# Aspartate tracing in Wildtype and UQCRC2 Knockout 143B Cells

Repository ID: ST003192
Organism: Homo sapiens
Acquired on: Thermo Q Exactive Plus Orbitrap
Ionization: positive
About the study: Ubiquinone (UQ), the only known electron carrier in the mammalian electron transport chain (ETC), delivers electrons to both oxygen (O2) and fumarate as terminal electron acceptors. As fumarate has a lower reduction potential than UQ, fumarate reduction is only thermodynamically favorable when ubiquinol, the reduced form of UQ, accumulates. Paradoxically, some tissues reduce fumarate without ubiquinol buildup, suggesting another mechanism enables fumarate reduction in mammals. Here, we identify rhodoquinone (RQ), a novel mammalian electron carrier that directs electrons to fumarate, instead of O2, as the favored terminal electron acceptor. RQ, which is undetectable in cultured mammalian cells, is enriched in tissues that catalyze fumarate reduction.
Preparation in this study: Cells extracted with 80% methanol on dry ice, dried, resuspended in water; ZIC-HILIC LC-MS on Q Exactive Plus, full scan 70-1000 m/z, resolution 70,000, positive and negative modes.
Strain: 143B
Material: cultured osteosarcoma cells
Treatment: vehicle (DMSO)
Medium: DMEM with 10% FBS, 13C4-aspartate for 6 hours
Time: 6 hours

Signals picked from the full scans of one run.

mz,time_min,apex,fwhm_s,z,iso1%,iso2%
105.954,4.87,5.5e4,12,-,-,-
340.393,4.87,4.9e4,51,-,-,-
186.222,4.87,4.4e4,49,-,-,-
76.076,4.87,4.3e4,13,-,-,-
163.123,4.87,4.1e4,12,-,-,-
132.081,4.87,4.1e4,13,-,-,-
102.047,4.89,1.1e5,19,-,-,-
121.065,4.89,1.1e5,23,-,-,-
548.296,4.89,5.5e4,14,-,-,-
229.154,4.89,4.7e4,19,-,-,-
284.961,4.89,4.6e4,42,-,-,-
276.144,4.89,4.2e4,28,-,-,-
210.050,4.92,2.4e5,25,-,-,-
132.089,4.92,1.1e5,225,-,-,-
200.092,4.92,1.1e5,19,-,-,-
114.055,4.92,8.7e4,46,-,-,-
166.108,4.92,6.5e4,23,-,-,-
251.185,4.92,6.2e4,32,-,-,-
92.058,4.92,5.7e4,27,-,-,-
158.081,4.92,5.5e4,115,-,-,-
115.112,4.92,5.2e4,39,-,-,-
217.107,4.92,5.0e4,36,-,-,-
788.612,4.92,4.9e4,16,-,-,-
733.555,4.92,4.9e4,12,-,-,-
782.567,4.92,4.2e4,16,-,-,-
217.027,4.92,4.0e4,13,-,-,-
147.080,4.92,3.6e4,16,-,-,-
125.096,4.92,3.2e4,20,-,-,-
150.091,4.94,6.6e4,184,-,-,-
286.958,4.94,5.1e4,51,-,-,-
151.087,4.94,4.1e4,9,-,-,-
141.102,4.94,4.0e4,17,-,-,-
162.091,4.94,3.7e4,32,-,-,-
156.065,4.96,1.0e5,32,-,-,-
216.123,4.96,5.8e4,65,-,-,-
107.086,4.96,5.4e4,58,-,-,-
79.055,4.96,4.6e4,19,-,-,-
177.127,4.96,3.9e4,16,-,-,-
209.154,4.96,3.8e4,31,-,-,-
104.037,4.96,3.8e4,13,-,-,-
120.066,4.99,6.7e4,17,-,-,-
118.123,4.99,4.6e4,19,-,-,-
282.279,4.99,4.1e4,41,-,-,-
96.064,4.99,3.4e4,9,-,-,-
663.452,4.99,3.2e4,15,-,-,-
476.306,5.01,5.0e4,22,-,-,-
212.128,5.01,4.8e4,32,-,-,-
127.074,5.01,4.0e4,12,-,-,-
249.185,5.01,4.0e4,51,-,-,-
458.383,5.04,4.2e4,28,-,-,-
170.081,5.04,3.6e4,20,-,-,-
432.280,5.06,6.3e4,32,-,-,-
287.080,5.06,5.9e4,31,-,-,-
565.352,5.06,4.0e4,13,-,-,-
198.112,5.06,3.9e4,26,-,-,-
804.487,5.06,3.1e4,19,-,-,-
139.112,5.08,5.8e4,44,-,-,-
233.915,5.08,3.8e4,20,-,-,-
252.144,5.08,3.3e4,12,-,-,-
207.017,5.08,3.1e4,16,-,-,-
234.185,5.11,6.6e4,77,-,-,-
229.235,5.11,5.6e4,55,-,-,-
226.180,5.11,5.5e4,38,-,-,-
552.634,5.11,4.8e4,33,-,-,-
324.217,5.11,4.6e4,16,-,-,-
225.138,5.11,4.0e4,7,-,-,-
470.420,5.11,3.9e4,17,-,-,-
174.149,5.11,3.5e4,15,-,-,-
444.404,5.11,2.9e4,10,-,-,-
127.123,5.13,6.4e4,146,-,-,-
257.149,5.13,6.4e4,46,-,-,-
181.059,5.13,4.9e4,23,-,-,-
429.278,5.13,4.6e4,25,-,-,-
213.112,5.13,3.9e4,33,-,-,-
537.165,5.13,3.6e4,20,-,-,-
229.170,5.16,2.7e5,9,-,-,-
213.138,5.16,1.2e5,15,-,-,-
120.102,5.16,1.1e5,38,-,-,-
280.096,5.16,8.6e4,10,-,-,-
258.196,5.16,7.5e4,19,-,-,-
170.165,5.16,6.6e4,22,-,-,-
180.138,5.16,5.5e4,200,-,-,-
393.297,5.16,4.5e4,23,-,-,-
197.165,5.16,4.3e4,15,-,-,-
161.132,5.16,4.1e4,78,-,-,-
335.279,5.16,4.0e4,17,-,-,-
256.175,5.16,4.0e4,26,-,-,-
147.984,5.16,3.5e4,17,-,-,-
198.149,5.16,3.2e4,20,-,-,-
92.071,5.18,4.2e4,20,-,-,-
280.263,5.18,3.0e4,15,-,-,-
284.197,5.21,1.2e5,28,-,-,-
144.065,5.21,1.2e5,22,-,-,-
126.066,5.21,5.7e4,55,-,-,-
165.091,5.21,3.4e4,15,-,-,-
345.087,5.23,2.0e5,28,1,25,-
139.098,5.23,1.6e5,19,-,-,-
180.102,5.23,8.1e4,190,-,-,-
212.033,5.23,4.3e4,13,-,-,-
184.133,5.23,4.0e4,26,-,-,-
127.112,5.23,3.0e4,9,-,-,-
230.248,5.23,2.8e4,6,-,-,-
141.066,5.25,2.3e5,22,-,-,-
262.165,5.25,1.1e5,17,-,-,-
277.199,5.25,9.5e4,85,-,-,-
171.143,5.25,6.6e4,49,-,-,-
544.456,5.25,5.7e4,58,-,-,-
164.067,5.25,5.2e4,36,-,-,-
128.954,5.25,5.1e4,13,-,-,-
261.121,5.25,4.7e4,33,-,-,-
330.059,5.25,4.0e4,10,-,-,-
284.294,5.25,3.9e4,45,-,-,-
656.251,5.25,3.3e4,16,-,-,-
117.091,5.25,3.1e4,12,-,-,-
294.154,5.28,7.8e4,41,-,-,-
178.086,5.28,7.4e4,38,-,-,-
212.079,5.28,7.4e4,39,-,-,-
208.064,5.28,6.1e4,25,-,-,-
210.112,5.28,4.2e4,19,-,-,-
151.087,5.28,4.0e4,13,-,-,-
832.238,5.28,3.8e4,13,-,-,-
283.190,5.28,3.1e4,15,-,-,-
134.118,5.28,2.9e4,15,-,-,-
148.133,5.30,4.9e4,25,-,-,-
126.055,5.30,4.6e4,36,-,-,-
206.139,5.33,6.3e4,71,-,-,-
147.080,5.33,4.5e4,17,-,-,-
177.127,5.33,3.7e4,30,-,-,-
227.154,5.33,3.3e4,12,-,-,-
174.149,5.33,3.0e4,7,-,-,-
137.046,5.35,1.3e5,17,-,-,-
212.081,5.35,8.8e4,33,-,-,-
295.226,5.35,4.7e4,48,-,-,-
488.394,5.35,4.6e4,46,-,-,-
762.591,5.35,4.2e4,13,-,-,-
151.112,5.35,3.0e4,25,-,-,-
212.106,5.38,2.3e5,138,-,-,-
148.097,5.38,1.2e5,19,-,-,-
140.070,5.38,6.9e4,23,-,-,-
117.960,5.38,6.4e4,42,-,-,-
212.063,5.38,5.9e4,13,-,-,-
235.205,5.38,4.7e4,55,-,-,-
212.127,5.38,4.2e4,28,-,-,-
242.175,5.38,4.1e4,39,-,-,-
223.169,5.38,3.4e4,25,-,-,-
155.043,5.38,3.1e4,19,-,-,-
132.096,5.40,1.9e5,14,-,-,-
228.123,5.40,1.2e5,35,-,-,-
186.076,5.40,1.1e5,20,-,-,-
192.065,5.40,9.7e4,13,-,-,-
133.101,5.40,9.1e4,36,-,-,-
387.153,5.40,6.2e4,26,-,-,-
168.102,5.40,5.4e4,292,-,-,-
352.305,5.40,4.5e4,36,-,-,-
214.180,5.40,3.4e4,15,-,-,-
129.070,5.40,3.0e4,23,-,-,-
282.154,5.40,2.9e4,13,-,-,-
213.094,5.42,1.8e5,138,-,-,-
209.092,5.42,1.7e5,14,-,-,-
193.095,5.42,1.4e5,41,-,-,-
514.312,5.42,9.4e4,38,-,-,-
786.599,5.42,8.7e4,33,1,50,-
183.113,5.42,7.8e4,19,-,-,-
154.086,5.42,7.2e4,337,-,-,-
734.568,5.42,7.1e4,10,-,-,-
746.604,5.42,6.8e4,19,-,-,-
505.221,5.42,6.0e4,17,-,-,-
450.210,5.42,4.7e4,16,-,-,-
784.583,5.42,4.1e4,17,-,-,-
396.168,5.42,4.0e4,7,-,-,-
118.069,5.42,3.6e4,16,-,-,-
132.097,5.45,2.5e5,14,-,-,-
423.182,5.45,2.2e5,32,-,-,-
203.102,5.45,1.7e5,20,-,-,-
416.260,5.45,1.4e5,28,1,36,-
326.192,5.45,1.1e5,19,-,-,-
133.108,5.45,7.9e4,33,-,-,-
758.567,5.45,5.7e4,29,-,-,-
227.139,5.45,5.2e4,32,-,-,-
447.160,5.45,4.8e4,14,-,-,-
134.071,5.45,4.8e4,26,-,-,-
260.124,5.45,4.7e4,13,-,-,-
410.184,5.45,4.3e4,13,-,-,-
115.054,5.45,3.9e4,13,-,-,-
192.175,5.45,3.8e4,33,-,-,-
199.170,5.45,3.8e4,20,-,-,-
132.107,5.47,2.5e5,19,-,-,-
132.098,5.47,2.2e5,13,-,-,-
319.116,5.47,1.9e5,17,-,-,-
502.410,5.47,1.9e5,36,-,-,-
134.106,5.47,1.7e5,16,-,-,-
132.094,5.47,9.0e4,20,-,-,-
134.109,5.47,8.4e4,14,-,-,-
129.139,5.47,7.0e4,20,-,-,-
209.069,5.47,6.6e4,51,-,-,-
132.113,5.47,6.5e4,9,-,-,-
421.199,5.47,5.7e4,16,-,-,-
552.185,5.47,5.6e4,25,-,-,-
173.128,5.47,5.1e4,13,-,-,-
124.039,5.47,4.8e4,44,-,-,-
273.139,5.47,4.4e4,14,-,-,-
137.071,5.47,4.1e4,28,-,-,-
195.088,5.47,4.1e4,29,-,-,-
185.082,5.47,4.0e4,17,-,-,-
304.190,5.47,3.7e4,22,-,-,-
210.079,5.47,3.6e4,7,-,-,-
760.461,5.47,3.6e4,10,-,-,-
229.170,5.50,2.5e5,6,-,-,-
176.066,5.50,1.9e5,28,-,-,-
133.076,5.50,1.6e5,6,-,-,-
341.098,5.50,1.1e5,26,-,-,-
143.118,5.50,1.1e5,4,-,-,-
101.108,5.50,8.7e4,6,-,-,-
153.138,5.50,6.5e4,14,-,-,-
132.117,5.50,5.2e4,9,-,-,-
438.242,5.50,5.1e4,22,-,-,-
173.156,5.50,4.1e4,25,-,-,-
402.321,5.50,3.7e4,16,-,-,-
141.983,5.50,3.7e4,32,-,-,-
122.097,5.50,3.3e4,10,-,-,-
281.247,5.50,3.1e4,16,-,-,-
173.165,5.50,3.1e4,13,-,-,-
132.106,5.52,1.9e5,22,-,-,-
144.102,5.52,1.8e5,25,-,-,-
86.094,5.52,1.2e5,16,-,-,-
168.069,5.52,9.9e4,129,-,-,-
530.203,5.52,5.8e4,13,-,-,-
422.183,5.52,5.5e4,35,-,-,-
788.611,5.52,4.8e4,19,-,-,-
222.149,5.52,4.8e4,78,-,-,-
267.144,5.52,3.7e4,12,-,-,-
165.091,5.52,3.7e4,14,-,-,-
190.107,5.54,2.1e5,102,-,-,-
236.124,5.54,1.3e5,35,-,-,-
270.214,5.54,5.4e4,343,-,-,-
120.066,5.54,4.6e4,26,-,-,-
164.070,5.54,3.6e4,16,-,-,-
172.116,5.57,2.4e5,245,-,-,-
228.098,5.57,1.6e5,16,-,-,-
112.087,5.57,1.5e5,292,-,-,-
461.138,5.57,1.2e5,29,-,-,-
365.159,5.57,9.1e4,35,-,-,-
157.061,5.57,9.0e4,13,-,-,-
205.120,5.57,4.9e4,10,-,-,-
149.096,5.59,6.9e4,97,-,-,-
124.041,5.59,6.3e4,35,-,-,-
76.076,5.62,1.9e5,16,-,-,-
270.074,5.62,6.8e4,36,-,-,-
168.077,5.62,4.9e4,13,-,-,-
85.029,5.64,1.6e5,14,-,-,-
204.113,5.64,1.2e5,14,-,-,-
145.049,5.64,8.5e4,14,-,-,-
158.081,5.64,7.2e4,81,-,-,-
160.097,5.64,6.6e4,46,-,-,-
221.092,5.64,6.4e4,22,-,-,-
164.136,5.64,5.3e4,17,-,-,-
183.095,5.64,5.1e4,125,-,-,-
348.174,5.64,4.2e4,12,-,-,-
115.112,5.64,3.9e4,20,-,-,-
86.094,5.66,1.2e5,22,-,-,-
92.071,5.66,4.5e4,16,-,-,-
203.081,5.69,5.1e4,9,-,-,-
204.138,5.69,4.8e4,59,-,-,-
370.233,5.71,1.2e5,16,-,-,-
201.087,5.71,1.2e5,20,-,-,-
208.133,5.71,7.5e4,81,-,-,-
121.101,5.71,4.3e4,26,-,-,-
176.093,5.71,4.1e4,25,-,-,-
129.070,5.71,3.5e4,16,-,-,-
211.994,5.71,3.5e4,29,-,-,-
202.071,5.74,1.3e5,16,-,-,-
118.123,5.74,5.2e4,20,-,-,-
181.059,5.74,3.8e4,19,-,-,-
235.205,5.74,3.0e4,9,-,-,-
106.087,5.76,1.5e5,20,-,-,-
79.042,5.76,1.3e5,20,-,-,-
414.208,5.76,7.7e4,9,-,-,-
503.413,5.76,6.9e4,35,-,-,-
210.079,5.76,4.8e4,14,-,-,-
335.279,5.76,4.5e4,29,-,-,-
364.226,5.76,4.5e4,14,-,-,-
174.149,5.76,4.0e4,19,-,-,-
261.088,5.79,2.3e5,17,-,-,-
80.050,5.79,1.9e5,22,-,-,-
87.094,5.79,1.1e5,14,-,-,-
257.053,5.79,1.1e5,17,-,-,-
177.135,5.79,6.8e4,12,-,-,-
200.143,5.79,6.1e4,189,-,-,-
198.087,5.79,5.9e4,19,-,-,-
152.100,5.79,5.7e4,219,-,-,-
118.076,5.79,5.0e4,10,-,-,-
421.199,5.79,4.5e4,10,-,-,-
186.149,5.79,4.2e4,19,-,-,-
151.086,5.79,3.8e4,51,-,-,-
133.099,5.81,1.7e5,13,-,-,-
277.061,5.81,1.2e5,17,-,-,-
222.116,5.81,8.2e4,41,-,-,-
131.053,5.81,6.0e4,26,-,-,-
173.128,5.81,5.3e4,10,-,-,-
118.073,5.81,5.0e4,12,-,-,-
223.096,5.81,4.7e4,13,-,-,-
339.067,5.81,4.7e4,7,-,-,-
434.217,5.81,4.4e4,7,-,-,-
132.107,5.83,2.5e5,12,-,-,-
212.087,5.83,2.4e5,54,-,-,-
84.081,5.83,1.3e5,36,-,-,-
298.154,5.83,9.8e4,17,-,-,-
391.283,5.83,5.6e4,64,-,-,-
115.076,5.83,4.3e4,23,-,-,-
150.051,5.86,1.2e5,9,-,-,-
175.096,5.86,7.7e4,239,-,-,-
199.097,5.86,5.4e4,22,-,-,-
242.175,5.86,4.3e4,22,-,-,-
337.072,5.88,9.4e4,12,-,-,-
177.112,5.88,6.5e4,264,-,-,-
260.194,5.88,5.8e4,70,-,-,-
171.157,5.88,5.7e4,27,-,-,-
151.075,5.88,5.1e4,180,-,-,-
226.180,5.88,4.9e4,45,-,-,-
303.122,5.88,4.9e4,10,-,-,-
209.154,5.88,4.8e4,84,-,-,-
256.175,5.88,4.5e4,67,-,-,-
216.123,5.88,3.9e4,12,-,-,-
137.046,5.91,2.0e5,16,-,-,-
118.090,5.91,1.6e5,12,-,-,-
248.149,5.91,1.3e5,16,-,-,-
127.073,5.91,8.3e4,19,-,-,-
143.154,5.91,6.5e4,36,-,-,-
174.014,5.91,6.0e4,19,-,-,-
118.099,5.91,6.0e4,10,-,-,-
214.634,5.91,5.8e4,14,-,-,-
126.066,5.91,4.3e4,31,-,-,-
385.101,5.91,3.9e4,9,-,-,-
488.394,5.91,3.7e4,28,-,-,-
537.166,5.91,3.4e4,10,-,-,-
255.231,5.91,2.7e4,20,-,-,-
87.027,5.93,2.4e5,14,-,-,-
151.058,5.93,1.6e5,10,-,-,-
134.031,5.93,7.5e4,13,-,-,-
151.056,5.93,6.2e4,19,-,-,-
417.065,5.93,5.8e4,19,-,-,-
268.139,5.93,5.8e4,135,-,-,-
377.010,5.93,5.7e4,7,-,-,-
267.108,5.93,5.7e4,14,-,-,-
357.024,5.93,3.9e4,12,-,-,-
323.052,5.93,3.6e4,7,-,-,-
227.079,5.95,1.4e5,16,-,-,-
383.115,5.95,8.1e4,17,-,-,-
410.067,5.95,6.0e4,10,-,-,-
355.028,5.95,5.7e4,12,-,-,-
139.112,5.95,5.4e4,128,-,-,-
105.037,5.95,5.0e4,10,-,-,-
544.456,5.95,3.6e4,58,-,-,-
429.279,5.95,3.6e4,19,-,-,-
141.066,5.98,2.3e5,17,-,-,-
164.092,5.98,1.0e5,22,-,-,-
166.107,5.98,7.7e4,19,-,-,-
143.073,5.98,6.1e4,16,-,-,-
416.184,5.98,5.0e4,7,-,-,-
235.080,6.00,2.3e5,71,-,-,-
132.081,6.00,2.0e5,17,-,-,-
249.061,6.00,1.3e5,16,-,-,-
194.022,6.00,9.1e4,23,-,-,-
226.107,6.00,4.2e4,16,-,-,-
164.136,6.00,4.2e4,26,-,-,-
177.127,6.00,4.1e4,44,-,-,-
206.154,6.00,3.8e4,26,-,-,-
214.180,6.00,3.2e4,28,-,-,-
159.092,6.03,2.8e5,19,-,-,-
170.060,6.03,1.3e5,16,-,-,-
243.053,6.03,1.1e5,13,-,-,-
213.054,6.03,6.1e4,16,-,-,-
150.112,6.03,5.4e4,38,-,-,-
213.112,6.03,4.8e4,41,-,-,-
195.138,6.03,4.7e4,54,-,-,-
304.175,6.03,4.6e4,26,-,-,-
89.073,6.03,4.1e4,12,-,-,-
201.112,6.03,3.3e4,15,-,-,-
172.060,6.05,2.5e5,16,-,-,-
178.086,6.05,1.2e5,19,-,-,-
115.087,6.05,5.1e4,147,-,-,-
352.305,6.05,4.0e4,28,-,-,-
162.112,6.05,4.0e4,10,-,-,-
141.102,6.05,3.8e4,22,-,-,-
274.216,6.05,3.8e4,51,-,-,-
211.069,6.07,1.9e5,13,-,-,-
129.066,6.07,1.0e5,25,-,-,-
74.094,6.07,6.1e4,20,-,-,-
115.054,6.07,5.5e4,75,-,-,-
249.185,6.07,4.8e4,128,-,-,-
196.118,6.07,4.7e4,54,-,-,-
284.294,6.07,4.3e4,44,-,-,-
227.043,6.07,4.0e4,12,-,-,-
447.160,6.07,4.0e4,28,-,-,-
267.144,6.07,3.7e4,42,-,-,-
137.060,6.07,3.1e4,13,-,-,-
199.170,6.07,3.0e4,12,-,-,-
84.045,6.10,2.6e5,36,-,-,-
237.163,6.10,1.1e5,299,-,-,-
171.076,6.10,7.1e4,20,-,-,-
